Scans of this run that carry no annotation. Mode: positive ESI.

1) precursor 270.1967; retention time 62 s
above 50% of base peak	183.1635	211.1566
15-50%	212.1581
4-15%	98.0814	113.1268	138.1464	166.1385	184.1677	253.1795

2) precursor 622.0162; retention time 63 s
above 50% of base peak	540.0096
15-50%	351.9652	393.9797	413.9796	455.9933	476.0005	477.9910	558.0200
4-15%	269.9519	289.9514	290.9366	329.9710	331.9662	541.0112

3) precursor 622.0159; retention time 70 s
above 50% of base peak	540.0073
15-50%	393.9724	413.9814	415.9773	455.9874	475.9947	477.9914	541.0077	558.0181
4-15%	269.9486	274.9416	285.9590	289.9544	351.9684

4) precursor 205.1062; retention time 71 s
above 50% of base peak	118.0851	143.0902
15-50%	115.0752	117.0784	130.0836	132.0982	142.0829	144.0968	146.0770	170.0736
4-15%	91.0755	116.0792	119.0870	188.0836

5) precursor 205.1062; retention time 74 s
above 50% of base peak	118.0851	143.0902	146.0773
15-50%	115.0754	117.0789	130.0831	132.0991	142.0819	144.0959	170.0765
4-15%	91.0758	119.0897	155.0737	159.1080

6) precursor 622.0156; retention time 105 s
above 50% of base peak	477.9934	540.0101
15-50%	245.9488	267.9563	287.9576	331.9646	351.9707	393.9799	413.9826	415.9789	455.9984	475.9949	558.0210
4-15%	269.9465

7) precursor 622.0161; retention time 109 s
above 50% of base peak	540.0079
15-50%	269.9470	331.9619	351.9670	393.9763	413.9780	415.9782	455.9948	475.9948	477.9890	558.0161
4-15%	287.9599	289.9508	290.9350

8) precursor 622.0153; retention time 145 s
above 50% of base peak	540.0099
15-50%	127.1051	289.9576	331.9620	351.9668	393.9754	413.9854	415.9778	455.9884	475.9968	477.9928	541.0109	558.0182
4-15%	171.0916

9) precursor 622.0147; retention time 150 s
above 50% of base peak	540.0112
15-50%	171.0927	269.9466	289.9599	331.9632	351.9667	393.9757	413.9827	415.9795	455.9931	475.9955	477.9932	541.0131	558.0197

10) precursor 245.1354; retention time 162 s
above 50% of base peak	120.1002	154.0908
15-50%	103.0747	153.0832
4-15%	98.0806	121.1064	125.0906	155.0956	172.1261	217.1492

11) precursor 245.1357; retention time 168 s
above 50% of base peak	120.1009	154.0910
15-50%	103.0752	153.0822	172.1279
4-15%	98.0791	112.0465	121.1037	137.0886	155.0928	173.1294	217.1486	245.1391

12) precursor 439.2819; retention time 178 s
above 50% of base peak	229.1678	326.2175
15-50%	183.1638	211.1603	230.1719
4-15%	98.0822	195.1264	327.2197

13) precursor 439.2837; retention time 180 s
above 50% of base peak	229.1671	326.2138
15-50%	183.1641	211.1566	230.1683
4-15%	98.0803	212.1599	327.2186

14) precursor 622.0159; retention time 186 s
above 50% of base peak	477.9913	540.0065
15-50%	331.9588	393.9741	415.9759	455.9896	475.9978	558.0149
4-15%	269.9494	289.9500	351.9675	353.9598	413.9775	541.0089

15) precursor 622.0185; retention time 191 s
above 50% of base peak	540.0107
15-50%	171.0915	269.9495	289.9523	331.9644	351.9717	393.9740	413.9806	415.9799	455.9888	476.0018	477.9954	558.0192
4-15%	541.0173

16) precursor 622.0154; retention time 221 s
above 50% of base peak	540.0087
15-50%	233.1751	331.9623	351.9725	393.9767	413.9825	455.9897	475.9956	477.9918	541.0105	558.0168
4-15%	120.1026	287.9590	289.9532

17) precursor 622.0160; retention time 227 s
above 50% of base peak	477.9938	540.0073
15-50%	289.9550	331.9642	351.9656	393.9787	413.9768	415.9796	455.9927	475.9941	558.0208
4-15%	269.9475	395.9755	541.0062

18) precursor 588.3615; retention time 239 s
above 50% of base peak	217.1457	245.1390
15-50%	120.1005	183.1642	211.1567	231.1828	246.1410	324.2379	358.2192
4-15%	218.1499	227.1905	359.2215	441.3110	471.2956

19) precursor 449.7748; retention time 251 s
above 50% of base peak	430.2599
15-50%	169.1254	197.1165	214.1433	311.1925	413.2333	431.2625
4-15%	120.1025	142.1133	155.0976	183.1638	217.1469	441.2287	447.2557

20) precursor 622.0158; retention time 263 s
above 50% of base peak	540.0082
15-50%	289.9504	331.9608	393.9736	413.9798	415.9785	455.9891	475.9952	477.9927	558.0193
4-15%	126.0116	290.9353	351.9665	478.9890

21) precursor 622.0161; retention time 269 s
above 50% of base peak	540.0103
15-50%	331.9593	393.9775	455.9901	475.9952	477.9911	558.0200
4-15%	126.0097	289.9512	290.9405	349.9718	413.9795	415.9758	541.0078

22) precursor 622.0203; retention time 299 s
above 50% of base peak	622.0276
15-50%	540.0069
4-15%	393.9698	455.9854	475.9907	477.9915	558.0176
below 4%	245.9496	248.9262	329.9685	331.9593	351.9728	413.9780	415.9767

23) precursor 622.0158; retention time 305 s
above 50% of base peak	540.0073
15-50%	331.9648	393.9738	413.9798	455.9910	475.9976	477.9901	558.0177
4-15%	245.9498	289.9525	329.9682	349.9730	351.9680	415.9676

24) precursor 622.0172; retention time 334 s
above 50% of base peak	540.0074
15-50%	331.9619	393.9746	413.9805	415.9766	455.9887	475.9948	477.9937	541.0076	558.0190
4-15%	269.9484	289.9536	395.9698	457.9850

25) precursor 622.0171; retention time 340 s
above 50% of base peak	540.0065
15-50%	269.9478	287.9550	289.9544	331.9653	393.9741	413.9820	415.9759	455.9902	475.9984	477.9911	541.0081	558.0179
4-15%	309.9603

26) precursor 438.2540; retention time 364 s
above 50% of base peak	297.2517
15-50%	298.2532
4-15%	155.0296	266.2563	299.2562	303.1297

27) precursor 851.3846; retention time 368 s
above 50% of base peak	437.1980
15-50%	438.2014
4-15%	285.2516

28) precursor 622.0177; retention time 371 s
above 50% of base peak	540.0071
15-50%	299.2652	331.9608	351.9683	393.9766	413.9820	415.9737	455.9914	475.9950	477.9881	558.0139
4-15%	126.0081	269.9494	289.9532

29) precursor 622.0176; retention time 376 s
above 50% of base peak	540.0059
15-50%	289.9478	299.2692	331.9597	351.9673	393.9748	413.9826	455.9896	475.9981	477.9904	558.0181
4-15%	247.9422	274.9434	329.9639

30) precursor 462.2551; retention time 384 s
above 50% of base peak	299.2664
15-50%	300.2697
4-15%	120.9862	164.0259	243.2444	301.2711	321.2484	419.2208	420.2216	435.1811

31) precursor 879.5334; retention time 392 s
above 50% of base peak	299.2675
15-50%	422.2712	440.2796
4-15%	268.2738	300.2699	379.2302	441.2837

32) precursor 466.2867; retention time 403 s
above 50% of base peak	325.2820
15-50%	294.2878	326.2867

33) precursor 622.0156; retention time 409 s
above 50% of base peak	540.0103
15-50%	331.9593	393.9710	455.9907	475.9972	477.9905	558.0177
4-15%	289.9596	329.9633	351.9631	395.9658	413.9806	415.9812	457.9847

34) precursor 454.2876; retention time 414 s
above 50% of base peak	313.2830
15-50%	314.2870
4-15%	282.2899	283.2940

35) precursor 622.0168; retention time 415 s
above 50% of base peak	477.9930	540.0075
15-50%	331.9618	393.9758	413.9861	455.9909	475.9930	558.0227
4-15%	289.9547	311.9517	351.9704	541.0112

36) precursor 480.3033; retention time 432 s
above 50% of base peak	339.2959
15-50%	308.3036	340.2981
4-15%	341.3001

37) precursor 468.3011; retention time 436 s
above 50% of base peak	327.2985
15-50%	296.3033	328.3013
4-15%	226.0885

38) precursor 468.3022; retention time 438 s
above 50% of base peak	327.2978
15-50%	296.3044	328.2999
4-15%	227.0997	297.3033	299.1133

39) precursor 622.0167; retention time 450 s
above 50% of base peak	477.9904	540.0084
15-50%	290.9373	351.9686	393.9773	415.9724	455.9890	475.9939	558.0170
4-15%	289.9529	331.9667	457.9851	559.0236

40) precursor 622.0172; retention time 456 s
above 50% of base peak	540.0089
15-50%	393.9724	455.9860	475.9980	477.9888	558.0198
4-15%	289.9497	290.9387	331.9644	351.9678	353.9650	373.9714	413.9807	415.9782

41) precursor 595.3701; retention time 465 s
above 50% of base peak	453.3596
15-50%	299.2665	454.3612

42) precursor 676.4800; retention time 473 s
above 50% of base peak	535.4745
15-50%	536.4754	537.4883
4-15%	95.1079	237.2320	268.2738	280.2704

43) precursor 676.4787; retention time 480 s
above 50% of base peak	535.4758
15-50%	536.4778	537.4879
4-15%	237.2336	238.2341	268.2726	280.2738	299.2674	311.2703

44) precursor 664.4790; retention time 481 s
above 50% of base peak	523.4745
15-50%	524.4785
4-15%	109.1217	268.2747	299.2703	521.4576	525.4810

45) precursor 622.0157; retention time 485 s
above 50% of base peak	540.0085
15-50%	331.9603	393.9772	413.9857	415.9782	455.9987	475.9986	477.9910	558.0203
4-15%	287.9607	333.9529	351.9750	541.0035

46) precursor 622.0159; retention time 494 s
above 50% of base peak	540.0062
15-50%	287.9579	289.9540	309.9584	331.9592	393.9739	415.9742	455.9900	475.9990	477.9927	558.0188
4-15%	290.9394	413.9809	619.4352

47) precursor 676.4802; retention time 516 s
above 50% of base peak	535.4729
15-50%	536.4757	537.4889
4-15%	95.1063	219.2276	237.2329	268.2756	280.2732	311.2724	538.4963

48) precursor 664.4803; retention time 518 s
above 50% of base peak	523.4725
15-50%	524.4772
4-15%	109.1199	268.2736	299.2696	521.4608	525.4816

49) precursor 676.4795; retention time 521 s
above 50% of base peak	535.4730
15-50%	536.4758	537.4880
4-15%	237.2339	268.2737	280.2718	299.2675	311.2691	538.4922

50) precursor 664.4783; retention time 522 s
above 50% of base peak	523.4742
15-50%	524.4790
4-15%	109.1201	207.2238	225.2340	268.2747	299.2693	521.4608	522.4611	525.4789

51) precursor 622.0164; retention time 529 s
above 50% of base peak	540.0105
15-50%	289.9578	331.9636	351.9692	393.9773	413.9809	415.9784	455.9994	475.9950	477.9949	541.0102	558.0190
4-15%	287.9613	353.9654

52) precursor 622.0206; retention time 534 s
above 50% of base peak	622.0286
15-50%	540.0065
4-15%	393.9764	475.9946	477.9911	558.0157
below 4%	287.9536	289.9514	290.9358	331.9631	413.9834	415.9758	455.9889	541.0092

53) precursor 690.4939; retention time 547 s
above 50% of base peak	549.4870
15-50%	547.4724	550.4955
4-15%	121.1193	237.2345	251.2496	268.2721	280.2718	299.2702	509.4602	523.4801	548.4780	551.4970

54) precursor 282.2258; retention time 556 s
above 50% of base peak	134.1149
15-50%	210.1410	211.1471
4-15%	106.0855	135.1175	212.1521

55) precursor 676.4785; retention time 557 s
above 50% of base peak	535.4752
15-50%	536.4750	537.4885
4-15%	95.1068	237.2331	268.2723	280.2721	299.2675	311.2677	538.4872

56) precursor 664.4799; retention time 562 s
above 50% of base peak	523.4739
15-50%	524.4778
4-15%	268.2736	299.2681	521.4576	525.4785

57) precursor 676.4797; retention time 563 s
above 50% of base peak	535.4750
15-50%	536.4766	537.4889
4-15%	237.2324	268.2759	299.2702	311.2665	538.4932

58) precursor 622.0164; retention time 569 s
above 50% of base peak	540.0063
15-50%	289.9532	331.9608	393.9753	413.9820	415.9776	455.9953	475.9950	477.9899	558.0234
4-15%	269.9482	287.9610	481.4255	541.0025

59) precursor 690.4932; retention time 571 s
above 50% of base peak	549.4870
15-50%	547.4713	550.4927
4-15%	121.1177	149.1490	237.2332	239.2507	251.2430	280.2741	299.2707	509.4613	523.4751	548.4747	551.4983

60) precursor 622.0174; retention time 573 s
above 50% of base peak	540.0101
15-50%	287.9574	289.9547	393.9759	413.9821	415.9712	475.9928	477.9918	481.4326	541.0159	558.0236
4-15%	331.9609

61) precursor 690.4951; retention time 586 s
above 50% of base peak	549.4883
15-50%	547.4715	550.4963
4-15%	95.1077	123.1352	135.1392	237.2353	280.2743	311.2693	509.4559	523.4718	524.4775	548.4777	551.5015

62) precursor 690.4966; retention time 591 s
above 50% of base peak	549.4872
15-50%	547.4702	550.4929
4-15%	109.1216	121.1206	237.2296	251.2501	280.2748	282.2827	311.2665	313.2762	523.4730	548.4754	551.4913

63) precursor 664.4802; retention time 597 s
above 50% of base peak	523.4724
15-50%	524.4754
4-15%	225.2325	268.2718	299.2671	521.4572	525.4806

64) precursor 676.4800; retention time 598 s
above 50% of base peak	535.4730	537.4888
15-50%	536.4742	538.4932
4-15%	95.1079	109.1211	219.2223	225.2304	237.2325	268.2708	280.2755	299.2664	311.2679	313.2809

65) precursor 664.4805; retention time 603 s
above 50% of base peak	523.4724
15-50%	524.4774
4-15%	109.1211	225.2322	268.2719	299.2691	521.4534	525.4800

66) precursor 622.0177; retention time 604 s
above 50% of base peak	622.0266
15-50%	540.0071
4-15%	393.9787	475.9887	477.9893	558.0186
below 4%	269.9493	289.9542	331.9573	351.9695	352.9508	413.9807	455.9871	481.4151

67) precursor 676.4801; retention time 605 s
above 50% of base peak	535.4730	537.4883
15-50%	299.2681	536.4750	538.4922
4-15%	109.1197	111.1343	123.1358	237.2307	268.2742	280.2748	311.2664	313.2856	533.4522

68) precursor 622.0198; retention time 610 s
above 50% of base peak	622.0289
15-50%	540.0035
4-15%	393.9749	475.9968	477.9920	558.0161	619.0984
below 4%	290.9321	352.9526	413.9821	415.9755	455.9944	479.4136	620.0985

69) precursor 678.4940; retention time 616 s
above 50% of base peak	535.4787	537.4902
15-50%	268.2732	299.2710	536.4796	538.4943
4-15%	109.1221	219.2219	237.2358	280.2672	311.2712	313.2844	534.4647	539.4894

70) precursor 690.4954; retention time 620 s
above 50% of base peak	549.4877
15-50%	547.4731	550.4958
4-15%	95.1067	219.2242	237.2315	239.2460	280.2751	311.2681	313.2804	523.4725	548.4780	551.4957

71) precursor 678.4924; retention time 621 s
above 50% of base peak	535.4750	537.4900
15-50%	268.2725	299.2689	536.4774	538.4926
4-15%	219.2210	225.2344	237.2342	239.2481	280.2734	311.2670	509.4533	534.4548

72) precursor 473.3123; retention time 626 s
above 50% of base peak	361.1986
15-50%	249.0787	305.1387	362.2009
4-15%	306.1421	417.2598

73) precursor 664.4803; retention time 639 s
above 50% of base peak	523.4734
15-50%	524.4777
4-15%	225.2319	268.2725	299.2676	521.4581	525.4784

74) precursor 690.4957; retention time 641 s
above 50% of base peak	549.4871
15-50%	299.0700	400.9901	415.0430	418.9989	547.4754	550.4935
4-15%	223.0755	225.0564	237.2311	355.0775	416.0404	420.0018	548.4746

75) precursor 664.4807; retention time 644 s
above 50% of base peak	523.4756
15-50%	524.4820
4-15%	225.0548	268.2728	285.0197	299.2684	341.0257	359.0363	521.4610	525.4813

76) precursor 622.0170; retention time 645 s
above 50% of base peak	477.9936	540.0112
15-50%	331.9576	393.9785	413.9799	476.0001	558.0192

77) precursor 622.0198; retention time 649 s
above 50% of base peak	622.0258
15-50%	540.0078
4-15%	393.9765	413.9808	475.9890	477.9876	558.0186
below 4%	455.9952

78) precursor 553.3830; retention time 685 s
above 50% of base peak	313.1887
4-15%	263.2083	314.1892	315.1862	553.3895

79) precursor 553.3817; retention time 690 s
above 50% of base peak	313.1886
15-50%	314.1925	553.3870
4-15%	550.6290	551.3660	551.6343

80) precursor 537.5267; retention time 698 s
above 50% of base peak	282.2891
15-50%	283.2931
4-15%	281.3080	299.0718	299.3148

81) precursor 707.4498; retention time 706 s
above 50% of base peak	124.1067	474.3145	530.3760
15-50%	418.2535	475.3167	531.3813	586.4382
4-15%	123.1120	125.1033	362.1938	419.2543	587.4415

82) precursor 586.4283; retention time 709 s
above 50% of base peak	474.3156
15-50%	362.1943	418.2554	475.3186	530.3768
4-15%	306.1354	419.2562	476.3221	531.3827

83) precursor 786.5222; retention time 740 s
above 50% of base peak	124.1066
15-50%	123.1120	495.2673	551.3293	607.3917
4-15%	122.1145	125.1032	383.1463	439.2091	496.2694	552.3292	608.3953	663.4590	664.4621

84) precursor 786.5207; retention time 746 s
above 50% of base peak	124.1061
15-50%	495.2650	551.3265	552.3283	607.3908
4-15%	123.1113	125.1056	439.2080	496.2690	608.3901	663.4468	664.4481

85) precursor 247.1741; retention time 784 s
above 50% of base peak	124.1063
15-50%	148.1033
4-15%	107.0796	125.1102	149.1043	165.1287	189.1260

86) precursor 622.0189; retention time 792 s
above 50% of base peak	393.9756	540.0079	558.0178
15-50%	287.9563	331.9586	351.9682	413.9795	475.9918	477.9847

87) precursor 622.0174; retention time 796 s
above 50% of base peak	540.0070
15-50%	331.9598	393.9749	413.9811	415.9762	455.9908	476.0005	477.9911	541.0058	558.0170
4-15%	269.9488	274.9412	289.9528	329.9639

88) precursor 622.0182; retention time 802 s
above 50% of base peak	477.9893	540.0091
15-50%	289.9509	331.9608	393.9763	413.9789	455.9886	475.9964	558.0186
4-15%	269.9474	349.9710	353.9621	415.9805	541.0079

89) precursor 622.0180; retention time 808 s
above 50% of base peak	540.0073
15-50%	289.9512	331.9587	393.9757	413.9823	415.9735	455.9904	475.9947	477.9923	558.0190
4-15%	269.9483	311.9603	351.9718	541.0093

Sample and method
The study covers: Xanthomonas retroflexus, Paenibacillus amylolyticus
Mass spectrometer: microTOF LC
Study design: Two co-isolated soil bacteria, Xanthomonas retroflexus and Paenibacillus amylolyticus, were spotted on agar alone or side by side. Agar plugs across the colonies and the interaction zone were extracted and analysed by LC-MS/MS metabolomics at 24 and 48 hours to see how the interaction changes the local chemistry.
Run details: medium: 50% tryptic soy agar; time: 24 h; extract: pooled methanol, butanol and ethyl acetate
Data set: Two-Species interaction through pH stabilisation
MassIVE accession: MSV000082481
